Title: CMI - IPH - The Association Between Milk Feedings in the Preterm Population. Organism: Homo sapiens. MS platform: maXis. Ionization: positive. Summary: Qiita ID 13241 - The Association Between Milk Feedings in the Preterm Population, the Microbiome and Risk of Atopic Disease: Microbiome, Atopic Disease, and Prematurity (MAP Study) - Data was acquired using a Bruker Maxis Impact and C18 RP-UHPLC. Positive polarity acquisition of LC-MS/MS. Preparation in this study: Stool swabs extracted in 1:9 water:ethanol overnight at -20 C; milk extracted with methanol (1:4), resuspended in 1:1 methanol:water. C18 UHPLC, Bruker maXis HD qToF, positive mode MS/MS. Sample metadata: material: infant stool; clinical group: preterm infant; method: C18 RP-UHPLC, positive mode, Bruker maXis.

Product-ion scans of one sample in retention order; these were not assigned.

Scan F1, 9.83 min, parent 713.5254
[227.202]=2
[228.206]=1
[713.525]=100

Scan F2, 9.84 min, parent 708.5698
[199.171]=1
[227.203]=100
[228.206]=15
[229.209]=1
[255.234]=2
[708.569]=3

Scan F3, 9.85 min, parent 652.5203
[97.066]=3
[117.095]=2
[121.063]=2
[123.042]=11
[123.081]=3
[137.060]=4
[139.074]=2
[165.091]=2
[179.070]=2
[179.106]=2
[181.085]=5
[183.065]=3
[193.083]=4
[195.095]=3
[197.079]=3
[207.098]=2
[209.077]=4
[221.114]=3
[237.111]=5
[253.143]=2
[255.121]=5
[293.137]=2
[293.176]=2
[295.151]=4
[309.137]=3
[311.148]=4
[323.149]=2
[325.168]=3
[337.109]=6
[341.159]=3
[343.178]=2
[347.186]=3
[351.182]=3
[365.157]=2
[649.352]=2
[652.520]=100

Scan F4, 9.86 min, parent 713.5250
[227.203]=2
[228.206]=1
[713.525]=100

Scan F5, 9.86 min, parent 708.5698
[199.171]=1
[227.203]=100
[228.206]=15
[229.209]=1
[255.235]=2
[708.569]=3

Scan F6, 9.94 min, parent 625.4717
[289.947]=2
[331.956]=3
[351.963]=2
[353.956]=1
[393.974]=4
[413.982]=2
[415.976]=2
[455.991]=3
[475.998]=4
[477.993]=6
[478.993]=1
[540.011]=14
[541.013]=2
[558.022]=5
[559.026]=1
[622.035]=98
[623.038]=25
[625.471]=100

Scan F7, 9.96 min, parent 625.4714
[331.957]=1
[393.974]=1
[413.979]=1
[415.977]=1
[425.292]=1
[455.992]=1
[475.999]=1
[477.992]=1
[540.011]=4
[541.015]=1
[558.023]=1
[622.035]=25
[623.038]=6
[625.471]=100

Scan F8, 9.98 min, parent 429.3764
[95.086]=3
[109.103]=4
[113.062]=3
[121.103]=4
[123.044]=9
[123.081]=3
[135.082]=5
[137.060]=3
[137.097]=4
[139.077]=4
[149.096]=10
[159.118]=3
[163.113]=18
[165.092]=100
[166.096]=9
[173.096]=5
[173.134]=6
[175.114]=6
[176.087]=3
[177.091]=21
[179.109]=6
[181.084]=3
[187.115]=4
[191.107]=19
[192.112]=4
[195.101]=3
[201.128]=5
[203.108]=3
[205.124]=21
[206.127]=4
[209.079]=3
[219.140]=10
[223.099]=4
[233.156]=6
[237.111]=3
[429.377]=12

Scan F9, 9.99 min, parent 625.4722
[269.939]=1
[289.947]=1
[331.958]=1
[351.965]=1
[393.973]=2
[413.981]=1
[415.976]=1
[425.290]=1
[455.991]=1
[475.997]=2
[477.994]=3
[540.011]=6
[541.014]=1
[558.022]=2
[622.035]=39
[623.038]=11
[625.471]=100

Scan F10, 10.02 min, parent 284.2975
[60.047]=11
[69.072]=6
[71.088]=9
[81.069]=8
[83.087]=8
[85.101]=17
[95.088]=8
[105.071]=6
[109.065]=11
[109.101]=7
[115.968]=6
[116.973]=11
[119.086]=6
[121.102]=10
[133.976]=6
[137.097]=9
[192.874]=7
[210.885]=14
[212.884]=8
[228.896]=13
[230.889]=10
[233.902]=7
[282.283]=9
[284.298]=100

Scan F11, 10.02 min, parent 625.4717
[123.042]=1
[289.945]=1
[331.955]=2
[351.964]=1
[393.975]=3
[413.980]=2
[415.975]=2
[455.992]=3
[475.997]=3
[477.994]=5
[540.011]=14
[541.013]=2
[558.021]=5
[622.035]=100
[622.506]=2
[623.038]=25
[625.471]=56

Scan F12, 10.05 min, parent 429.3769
[95.087]=2
[109.102]=4
[135.081]=5
[137.097]=7
[145.102]=2
[149.097]=13
[151.077]=4
[159.118]=3
[163.075]=2
[163.113]=19
[164.118]=3
[165.092]=100
[166.095]=13
[167.072]=2
[173.097]=2
[173.134]=3
[175.114]=6
[177.092]=18
[177.129]=3
[179.108]=3
[187.113]=4
[189.128]=3
[190.100]=2
[191.108]=17
[192.112]=2
[201.130]=4
[203.110]=2
[204.116]=2
[205.124]=16
[206.127]=4
[215.145]=2
[219.140]=9
[233.155]=3
[247.172]=2
[303.233]=3
[429.376]=12

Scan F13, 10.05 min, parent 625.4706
[289.945]=1
[311.952]=1
[331.956]=2
[351.964]=1
[393.973]=3
[413.981]=2
[415.975]=2
[455.991]=3
[475.998]=3
[477.994]=5
[540.012]=14
[541.012]=3
[558.021]=5
[622.034]=100
[622.508]=2
[623.039]=23
[625.471]=39

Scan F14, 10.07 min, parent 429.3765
[95.086]=3
[107.086]=2
[109.102]=3
[135.082]=5
[135.117]=2
[137.060]=2
[137.097]=7
[139.075]=3
[149.098]=12
[159.119]=3
[163.074]=3
[163.113]=21
[164.117]=2
[165.092]=100
[166.095]=11
[167.072]=2
[173.098]=2
[173.134]=3
[175.113]=6
[177.092]=20
[177.128]=4
[178.096]=2
[179.108]=2
[187.113]=3
[191.107]=15
[201.128]=4
[203.108]=2
[204.118]=2
[205.123]=18
[206.126]=3
[215.144]=2
[219.140]=10
[233.157]=4
[247.171]=3
[275.203]=2
[429.376]=10

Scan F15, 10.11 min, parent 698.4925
[115.112]=3
[121.065]=2
[123.042]=5
[123.082]=2
[137.058]=2
[163.074]=1
[165.053]=2
[173.155]=3
[179.070]=2
[181.083]=4
[193.086]=2
[195.099]=4
[197.080]=3
[209.080]=2
[211.095]=1
[221.116]=3
[223.098]=3
[233.112]=1
[235.134]=2
[237.111]=3
[239.091]=2
[253.107]=2
[255.123]=3
[267.125]=2
[271.116]=2
[279.122]=1
[311.146]=1
[323.148]=1
[327.140]=1
[329.161]=2
[341.160]=2
[369.189]=1
[385.188]=1
[695.515]=7
[696.520]=4
[698.492]=100

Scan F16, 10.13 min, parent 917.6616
[227.202]=8
[228.206]=4
[229.208]=1
[255.234]=7
[256.237]=4
[257.241]=1
[913.707]=1
[914.707]=1
[917.662]=100

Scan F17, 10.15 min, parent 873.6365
[227.203]=6
[228.206]=4
[229.209]=1
[255.234]=6
[256.237]=4
[257.240]=1
[869.677]=1
[870.691]=1
[873.636]=100

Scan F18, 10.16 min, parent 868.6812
[199.171]=2
[227.203]=99
[228.206]=16
[229.210]=1
[255.234]=100
[256.238]=17
[257.241]=1
[271.230]=2
[283.265]=2
[299.260]=2
[868.679]=14

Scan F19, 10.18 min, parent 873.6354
[227.203]=6
[228.206]=3
[229.209]=1
[255.234]=6
[256.238]=4
[257.239]=1
[869.684]=1
[870.686]=1
[873.636]=100

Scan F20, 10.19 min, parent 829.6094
[227.203]=5
[228.206]=2
[229.209]=1
[255.234]=3
[256.237]=2
[257.239]=1
[826.657]=1
[829.609]=100

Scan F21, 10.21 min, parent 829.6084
[227.202]=5
[228.205]=2
[229.209]=1
[255.234]=5
[256.238]=3
[257.241]=1
[826.659]=1
[829.609]=100

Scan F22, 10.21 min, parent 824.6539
[199.171]=3
[227.202]=98
[228.206]=14
[229.209]=2
[255.234]=100
[256.237]=19
[257.241]=2
[271.229]=1
[283.266]=3
[824.653]=13

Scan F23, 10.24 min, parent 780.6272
[199.171]=2
[227.202]=100
[228.206]=16
[229.209]=1
[255.234]=99
[256.237]=19
[257.240]=2
[271.230]=1
[283.266]=1
[780.627]=11

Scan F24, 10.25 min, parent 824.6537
[123.042]=2
[123.081]=1
[137.057]=1
[171.139]=10
[172.143]=2
[181.086]=1
[199.171]=5
[200.174]=1
[227.202]=92
[228.206]=14
[229.207]=2
[255.125]=2
[255.234]=100
[256.238]=16
[257.239]=2
[283.267]=6
[299.259]=2
[311.297]=13
[312.301]=3
[824.649]=9

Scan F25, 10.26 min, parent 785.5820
[227.202]=2
[228.206]=2
[255.233]=2
[256.237]=2
[257.239]=1
[785.581]=100

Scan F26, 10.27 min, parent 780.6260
[199.170]=4
[227.202]=99
[228.205]=16
[229.208]=1
[255.234]=100
[256.237]=19
[257.240]=2
[271.229]=1
[283.265]=4
[780.626]=9

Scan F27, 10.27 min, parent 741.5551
[227.203]=1
[228.206]=1
[255.234]=1
[256.238]=1
[741.555]=100

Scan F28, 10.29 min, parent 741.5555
[227.202]=1
[228.206]=1
[255.234]=1
[256.237]=1
[741.555]=100

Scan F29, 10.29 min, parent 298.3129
[60.047]=6
[102.094]=11
[107.085]=7
[109.065]=5
[111.046]=11
[111.081]=5
[113.059]=9
[119.088]=5
[121.103]=9
[123.081]=12
[123.117]=7
[137.099]=7
[149.136]=5
[167.109]=6
[180.072]=5
[296.294]=6
[298.314]=100

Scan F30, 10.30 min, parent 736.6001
[199.170]=2
[227.202]=100
[228.206]=14
[229.208]=1
[255.234]=99
[256.237]=19
[257.240]=2
[283.266]=2
[736.599]=8

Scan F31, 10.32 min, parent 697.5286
[227.203]=1
[228.205]=1
[256.238]=1
[697.528]=100

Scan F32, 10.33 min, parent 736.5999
[123.041]=2
[171.140]=3
[199.171]=5
[227.202]=99
[228.205]=17
[229.209]=2
[255.234]=100
[256.237]=19
[257.240]=2
[283.265]=6
[284.268]=1
[311.298]=3
[736.600]=6

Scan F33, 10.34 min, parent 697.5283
[227.202]=1
[255.233]=1
[256.237]=1
[697.528]=100

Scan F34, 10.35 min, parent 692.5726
[199.170]=2
[227.202]=94
[228.206]=15
[229.207]=1
[255.234]=100
[256.237]=19
[257.240]=2
[283.265]=2
[692.573]=3

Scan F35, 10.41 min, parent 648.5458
[109.065]=1
[113.062]=1
[123.041]=4
[123.082]=2
[137.060]=1
[151.149]=1
[163.074]=1
[165.052]=1
[179.068]=1
[181.085]=3
[195.099]=1
[197.080]=2
[209.079]=1
[211.096]=1
[221.117]=1
[227.202]=100
[228.206]=15
[229.208]=1
[237.110]=1
[239.125]=1
[255.121]=2
[255.233]=99
[256.237]=20
[257.240]=2
[269.139]=1
[279.127]=1
[283.264]=2
[313.162]=1
[329.159]=3
[341.163]=2
[425.283]=1
[453.319]=2
[645.508]=1
[645.540]=1

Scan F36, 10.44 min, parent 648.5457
[97.064]=4
[109.100]=4
[121.102]=4
[123.042]=18
[123.082]=8
[123.118]=5
[137.058]=9
[137.099]=4
[139.074]=4
[151.075]=4
[169.086]=4
[171.139]=5
[181.087]=10
[183.061]=5
[193.088]=5
[195.097]=8
[197.080]=14
[199.170]=4
[211.097]=6
[221.117]=7
[227.203]=96
[228.207]=15
[237.111]=7
[255.121]=12
[255.234]=100
[256.237]=23
[264.271]=4
[267.123]=5
[295.152]=6
[309.168]=4
[311.147]=5
[311.296]=4
[329.160]=16
[337.103]=6
[385.188]=4
[645.550]=4

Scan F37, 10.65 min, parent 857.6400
[195.101]=1
[227.202]=3
[228.205]=2
[255.232]=2
[256.236]=1
[283.266]=3
[284.268]=2
[285.271]=1
[854.689]=1
[857.640]=100

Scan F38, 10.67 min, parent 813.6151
[137.059]=1
[227.203]=2
[228.206]=1
[255.235]=1
[256.238]=1
[283.266]=1
[284.269]=2
[285.273]=1
[813.613]=100

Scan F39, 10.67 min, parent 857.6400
[123.043]=1
[181.087]=1
[195.101]=1
[197.079]=1
[227.203]=3
[228.207]=2
[255.236]=2
[256.236]=1
[283.265]=4
[284.271]=2
[285.270]=1
[857.639]=100

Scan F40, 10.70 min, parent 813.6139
[227.203]=2
[228.206]=1
[255.233]=1
[256.238]=1
[283.266]=2
[284.269]=2
[813.614]=100
